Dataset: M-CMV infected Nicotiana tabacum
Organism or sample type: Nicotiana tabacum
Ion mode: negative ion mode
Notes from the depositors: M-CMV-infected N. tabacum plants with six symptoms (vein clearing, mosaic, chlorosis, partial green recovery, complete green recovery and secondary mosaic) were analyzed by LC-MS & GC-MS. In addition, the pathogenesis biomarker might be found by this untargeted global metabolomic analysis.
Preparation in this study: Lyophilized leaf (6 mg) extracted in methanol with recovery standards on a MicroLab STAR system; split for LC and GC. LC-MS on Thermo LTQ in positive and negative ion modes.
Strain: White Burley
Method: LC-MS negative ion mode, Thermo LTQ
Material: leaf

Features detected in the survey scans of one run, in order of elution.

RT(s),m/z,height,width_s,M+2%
350,382.6,2.7e3,3,-
350,795.7,2.5e3,4,-
350,807.6,2.5e3,19,-
350,613.2,2.4e3,4,-
350,485.0,2.3e3,5,-
350,945.0,2.3e3,4,-
350,215.2,2.1e3,6,-
350,497.5,1.7e3,3,-
350,298.6,1.6e3,2,-
350,441.3,1.6e3,5,-
350,965.4,1.5e3,2,-
350,879.1,1.5e3,4,-
351,666.8,5.4e3,3,-
351,416.2,5.1e3,3,-
351,667.6,4.8e3,17,-
351,449.5,4.7e3,3,-
351,712.9,4.6e3,3,-
351,956.7,3.7e3,2,-
351,771.1,2.2e3,6,-
351,903.3,2.0e3,7,-
351,725.0,1.9e3,4,-
351,586.8,1.8e3,3,-
351,312.4,1.7e3,12,-
351,523.6,1.7e3,4,-
351,427.5,1.6e3,9,-
351,826.2,1.5e3,5,-
351,739.9,1.5e3,5,-
351,194.2,9.1e2,3,-
351,392.6,5.6e3,4,-
351,109.0,4.4e3,11,-
351,423.4,4.3e3,4,-
351,455.3,4.0e3,3,-
351,407.8,3.9e3,4,-
351,767.4,3.9e3,9,-
351,294.4,3.5e3,6,-
351,388.7,3.2e3,6,-
351,111.0,2.9e3,4,-
351,323.5,2.6e3,8,-
351,383.4,2.5e3,2,-
351,235.3,2.4e3,4,-
